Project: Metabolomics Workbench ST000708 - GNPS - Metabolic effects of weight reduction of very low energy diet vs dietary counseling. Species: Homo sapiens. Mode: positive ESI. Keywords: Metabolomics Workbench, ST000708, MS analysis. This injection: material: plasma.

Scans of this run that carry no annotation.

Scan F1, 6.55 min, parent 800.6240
184.0722 14
742.5705 100
800.6221 20

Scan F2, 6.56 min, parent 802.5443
184.0726 10
743.5800 9
744.5761 100
802.5388 6

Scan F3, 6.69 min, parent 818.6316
184.0719 23
760.5799 100

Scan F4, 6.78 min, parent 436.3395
57.0723 11
71.0880 6
84.0797 4
149.0242 100
167.0343 3
279.1553 12
391.2837 80
436.3387 92

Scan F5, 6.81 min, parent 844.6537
184.0720 11
786.5967 100
844.6479 21

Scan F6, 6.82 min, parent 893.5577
625.5157 7
749.5103 10
808.5811 50
849.5707 3
849.5945 2
893.5573 100

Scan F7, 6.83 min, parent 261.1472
98.9764 100
99.9754 31
140.0029 27
141.0045 31
141.0367 10
143.0621 10
158.9955 11
159.0325 50
160.0415 23
201.0583 15

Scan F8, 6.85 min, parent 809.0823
146.9809 12
603.5313 17
604.5337 17
625.5130 73
626.5157 65
749.5029 75
750.5051 100
809.0779 54

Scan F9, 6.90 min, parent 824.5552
184.0731 3
721.4543 2
764.4858 57
765.4810 10
788.4916 4
824.5544 100

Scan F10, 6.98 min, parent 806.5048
184.0741 2
343.1922 5
414.2749 2
459.2176 2
502.2618 1
651.5720 3
747.5137 1
748.5994 2
763.4592 25
806.5053 100

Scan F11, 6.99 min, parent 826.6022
341.3079 3
603.5338 12
627.5371 45
723.4769 6
766.5248 15
767.5431 5
768.5533 27
768.5843 11
788.5289 3
826.6010 100

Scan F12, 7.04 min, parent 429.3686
149.0988 65
165.0914 100
191.1105 39
341.0386 13
369.1213 41

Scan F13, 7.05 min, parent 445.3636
71.0872 27
121.1024 27
139.0740 19
147.0746 10
186.1202 67
307.2829 43
307.3039 100
316.1816 43
428.3696 34
428.3944 51

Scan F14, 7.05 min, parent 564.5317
88.1179 4
262.2517 70
264.2693 30
282.2695 3
528.5112 9
546.4931 13
546.5271 100
564.5369 22

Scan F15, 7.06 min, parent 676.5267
285.2454 16
313.2751 40
364.2572 33
436.2667 11
535.5143 16
557.1698 8
616.1545 10
616.1683 8
616.1801 32
676.5301 100

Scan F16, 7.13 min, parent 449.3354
59.0630 62
350.3453 6
449.3397 100

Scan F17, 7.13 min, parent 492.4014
100.1139 10
102.1274 100
251.0443 13
307.1010 10
363.1595 21
363.1725 10
419.2341 25
475.2863 36
475.3108 25
492.4009 33

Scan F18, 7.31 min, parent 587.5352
119.0824 1
121.0978 2
135.1130 2
163.1428 3
165.1618 2
289.2855 2
307.2985 12
307.3213 4
569.5285 5
587.5367 100

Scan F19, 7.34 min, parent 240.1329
85.0409 38
127.0850 79
157.0601 4
177.0547 4
198.0923 9
198.1217 8
198.1385 4
223.1148 3
240.1331 100

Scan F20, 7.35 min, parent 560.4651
57.0711 1
143.0154 1
285.2346 4
314.2798 5
315.2785 2
524.4742 1
525.4755 18
525.5009 6
543.4173 5
560.4699 100

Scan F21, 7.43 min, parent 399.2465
173.0960 9
199.0655 11
199.0787 16
234.9054 9
256.9627 43
279.0621 17
299.1619 45
338.9642 100
339.1664 7
381.3130 25

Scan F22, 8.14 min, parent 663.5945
287.2383 17
341.3047 100
342.3066 99
361.2698 19
362.2762 17
495.2584 13
551.3211 13
607.3888 19
628.5344 60
646.5452 80

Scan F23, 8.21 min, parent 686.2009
341.0184 7
342.0114 4
343.0190 7
355.0641 4
357.0696 9
429.0845 6
430.0851 8
431.0805 12
635.3704 4
686.2047 100

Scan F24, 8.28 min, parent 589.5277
59.0628 29
313.2291 1
314.2426 2
572.4328 1
589.5271 100

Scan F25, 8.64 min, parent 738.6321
88.1131 15
297.1484 3
563.4449 4
619.5078 100
651.5356 3
685.5775 4
703.5743 14
738.6367 100

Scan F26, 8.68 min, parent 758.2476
147.0650 12
207.0316 9
221.0835 20
281.0503 100
326.9644 10
341.0165 46
355.0691 33
415.0347 30
429.0876 50
503.1050 75

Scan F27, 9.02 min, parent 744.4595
184.0727 7
272.9224 13
337.2666 5
591.1675 8
591.1934 5
599.4996 100
600.5111 15
603.5430 22
609.1886 9
744.4626 98

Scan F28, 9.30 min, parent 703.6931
344.2630 4
703.6946 100

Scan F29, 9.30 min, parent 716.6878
59.0626 22
88.1126 3
601.5137 2
716.6793 100

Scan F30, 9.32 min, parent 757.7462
100.1131 17
207.0299 2
281.0579 2
337.2371 4
337.2510 6
338.2365 11
338.2565 2
697.5863 26
697.6205 2
757.7383 100

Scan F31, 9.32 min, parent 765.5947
102.1274 2
580.5428 11
680.6152 72
683.6359 3
703.6117 9
765.5843 100

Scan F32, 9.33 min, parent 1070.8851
413.2656 90
680.6142 84
680.6406 20
1070.8870 100

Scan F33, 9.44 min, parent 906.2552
207.0305 1
221.0831 3
281.0495 4
341.0170 5
355.0693 12
415.0359 1
429.0869 16
503.1034 2
889.2264 1
906.2568 100

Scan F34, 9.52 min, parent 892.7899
575.4975 29
577.5165 33
593.5025 7
601.5128 41
603.5361 22
619.5270 6
827.6576 18
857.7513 79
875.7553 9
892.7841 100

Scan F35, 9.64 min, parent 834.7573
88.1129 100
523.4613 15
523.4855 9
567.4420 11
575.5032 74
575.5230 23
577.5117 83
603.4985 13
603.5297 39
623.4956 31

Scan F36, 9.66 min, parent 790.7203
491.4079 50
493.4232 100
517.4225 57
519.4382 67
545.4552 35
547.4697 22
573.4866 74
575.5010 55
601.5168 31
773.6647 25

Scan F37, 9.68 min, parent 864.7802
547.4766 48
549.4891 88
565.4898 54
573.4881 24
575.5020 45
577.5096 34
577.5369 23
591.4896 100
603.5326 51
847.7421 39

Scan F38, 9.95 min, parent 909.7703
824.6729 100
824.7132 6
824.7484 6
849.6876 8

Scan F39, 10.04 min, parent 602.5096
88.1147 31
177.1133 3
384.3160 6
441.3918 1
525.2162 4
602.5180 100

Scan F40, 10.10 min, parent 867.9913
88.1138 100
88.1233 22
89.1075 9
89.1150 25
90.1149 9
612.8946 25
799.6600 28
837.6871 10

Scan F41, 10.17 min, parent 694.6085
153.0919 8
219.1335 9
265.2573 6
457.3606 14
471.3733 14
485.3970 8
579.5313 68
677.5569 6
677.5891 25
694.6077 100

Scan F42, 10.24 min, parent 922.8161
313.2522 8
337.2715 6
339.2881 7
575.5002 45
601.5154 100
603.5331 11
623.5004 37
625.5165 57
649.5147 43
905.7564 66

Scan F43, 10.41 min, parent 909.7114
102.1275 3
627.5195 4
827.7070 100
891.7723 6
909.7161 66

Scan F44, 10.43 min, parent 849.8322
548.4728 9
549.4854 26
550.4888 44
551.5010 38
552.5040 60
575.5008 64
576.5040 100
577.5155 15
578.5199 32
604.5360 16

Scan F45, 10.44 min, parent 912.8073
563.5012 5
608.8613 14
609.8649 12
610.8718 10
611.8799 9
613.5175 7
615.5365 9
625.5176 6
895.7647 12
912.7969 100

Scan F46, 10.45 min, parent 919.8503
88.1130 16
613.8884 48
614.8942 99
615.8976 43
919.8489 100

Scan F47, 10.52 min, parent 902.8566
578.5230 10
600.5049 22
601.5121 47
602.5200 76
603.5246 100
604.5355 56
605.5387 62
628.5334 10
629.5382 13
885.7775 50

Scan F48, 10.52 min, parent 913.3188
591.5285 5
592.5291 6
603.5203 5
608.8587 25
609.8647 25
610.8689 17
611.8770 20
612.8783 11
896.8013 7
913.3150 100

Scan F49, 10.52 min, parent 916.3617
610.8677 8
611.8742 100
612.8788 71
613.8889 30

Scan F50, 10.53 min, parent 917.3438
611.8776 4
612.8832 52
613.8853 29
614.8980 2
917.3414 100

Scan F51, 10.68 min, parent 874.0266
576.5012 69
576.5317 100
588.5276 43
591.5396 84
600.4933 35
602.5270 26
603.5148 9

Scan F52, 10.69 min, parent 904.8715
601.5173 13
602.5205 41
603.5271 67
604.5363 87
605.5399 100
606.5519 34
607.5549 38
630.5475 4
631.5546 5
887.7939 20

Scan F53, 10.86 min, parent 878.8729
577.5158 100
579.5309 99
605.5467 89
607.5594 3
861.7877 4
876.0034 3

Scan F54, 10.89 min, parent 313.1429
65.0420 4
91.0547 80
105.0298 6
149.0213 100
149.0419 6
205.0830 30
239.0656 6
269.0250 5
296.1985 10
313.1392 32

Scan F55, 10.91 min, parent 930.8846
575.5002 4
601.5143 45
603.5295 47
605.5468 19
607.5613 10
629.5455 61
631.5622 100
633.5769 56
657.5762 11
913.8137 22

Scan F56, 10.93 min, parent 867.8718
579.5317 68
580.5353 100

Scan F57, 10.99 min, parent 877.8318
59.0628 25
575.4828 16
577.5136 66
578.5186 100
579.5165 23
580.5212 16
603.5345 30
604.5427 90
606.5516 37
874.9828 13

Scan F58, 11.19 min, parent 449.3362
59.0629 100
102.1307 7
388.9867 8

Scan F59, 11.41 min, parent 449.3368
59.0628 56
389.0615 3
449.3383 100

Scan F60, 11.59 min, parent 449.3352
59.0629 50
389.1854 2
449.3374 100

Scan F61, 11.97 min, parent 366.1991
88.1134 47
181.0596 4
201.0456 13
223.1091 7
263.0187 11
279.0916 100
281.1503 3
331.1951 3
331.2626 4
366.1966 24

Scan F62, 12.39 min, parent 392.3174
71.0871 3
149.0227 100
150.0259 52
167.0332 12
168.0367 6
279.1578 3
280.1611 7

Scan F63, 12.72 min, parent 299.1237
57.0719 4
96.9507 16
130.9381 84
153.0129 9
180.9773 12
187.0002 100
220.9106 4
238.9355 6
243.0609 38
299.1255 67

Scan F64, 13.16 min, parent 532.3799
115.0212 4
143.0155 25
277.2122 4
329.2140 29
403.2272 6
515.4104 100
532.3815 49

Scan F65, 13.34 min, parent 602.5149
88.1130 47
212.1181 7
537.2448 2
542.2536 3
602.5212 100

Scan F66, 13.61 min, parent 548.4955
107.0492 21
149.0590 40
163.1100 8
167.0701 20
313.2397 5
419.3508 85
475.4132 100
489.2530 6
531.4738 13
548.5033 90

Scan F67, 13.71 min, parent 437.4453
88.1130 100
149.0219 22
150.0251 14
256.9655 20
350.3457 8
377.1904 14
377.2404 11
392.2873 37
420.3425 5
437.4491 65

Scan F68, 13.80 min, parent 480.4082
88.1129 100
89.1162 39
90.1197 4
372.9730 3

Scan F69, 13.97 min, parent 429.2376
88.1118 3
102.1267 3
183.0055 1
264.9591 2
341.0277 2
368.9532 1
368.9966 1
383.3261 1
383.3401 1
429.2386 100

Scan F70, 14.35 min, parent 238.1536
84.0821 23
88.1132 96
98.9763 12
112.0510 11
154.0968 18
193.1552 7
196.1031 13
196.1413 41
221.1483 16
238.1542 100

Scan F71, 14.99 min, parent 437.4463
88.1130 100
149.0212 27
150.0284 9
256.9640 27
350.3414 19
377.1952 25
377.2305 18
392.2812 27
392.3012 5
437.4436 89

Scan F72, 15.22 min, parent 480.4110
88.1131 100
89.1165 41
90.1192 4

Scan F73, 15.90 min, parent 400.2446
88.1129 100
220.9166 5
256.9682 4
257.9691 7
271.1549 10
279.9341 7
339.9715 33
383.2752 11
383.2939 5
400.2461 53

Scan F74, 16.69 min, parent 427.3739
88.1113 15
102.1302 8
121.0997 6
139.1114 14
185.1171 100
262.9727 6
315.2644 14
344.9861 13
410.2858 9
427.3707 80

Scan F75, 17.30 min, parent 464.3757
74.0976 72
88.1128 9
223.0636 7
341.0082 6
342.0219 7
343.0121 37
429.0977 6
431.0834 28
447.1170 68
464.3705 100

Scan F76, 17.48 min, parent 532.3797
115.0215 4
143.0157 26
277.2141 5
329.2131 34
403.2307 6
515.3546 15
515.4110 100
532.3818 60

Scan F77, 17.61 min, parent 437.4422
88.1126 100
149.0222 19
256.9607 32
350.3352 27
377.1956 34
377.2424 16
392.2892 25
402.3309 13
420.3231 29
437.4425 77

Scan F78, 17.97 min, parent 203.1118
82.9990 100
101.0090 59
101.9511 6
102.0929 8
125.0314 7
143.0167 10
143.0533 84
161.0973 7
186.1175 6
203.1152 29

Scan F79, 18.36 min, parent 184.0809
82.9987 100
84.0788 5
101.0099 27
101.9490 6
124.0246 51
125.1015 5
142.0877 5
143.0213 12
143.0528 24
184.0782 24

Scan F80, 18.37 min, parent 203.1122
82.9987 100
100.9699 6
101.0089 68
101.9492 12
102.0929 12
111.0031 7
143.0211 16
143.0543 70
161.9655 7
203.1113 40

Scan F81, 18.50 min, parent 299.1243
96.9497 22
98.9776 6
130.9373 79
180.9724 8
187.0000 100
194.9288 8
196.9459 8
216.9457 9
243.0620 55
299.1276 53

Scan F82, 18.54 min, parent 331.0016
98.9848 100
149.0244 22
150.0238 25
174.9905 22
176.9865 32
252.9970 37
254.9927 24
312.9140 26
314.1448 37
331.0030 94

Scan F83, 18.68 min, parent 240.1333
84.0828 5
85.0404 47
127.0524 3
127.0863 78
149.0253 6
156.0740 7
180.9763 7
198.0852 10
198.1102 9
240.1335 100

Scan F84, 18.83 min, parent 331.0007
91.0562 17
98.9843 100
149.0220 18
150.0274 16
174.9911 21
176.9888 42
252.9950 35
254.9934 13
314.1466 31
331.0013 86
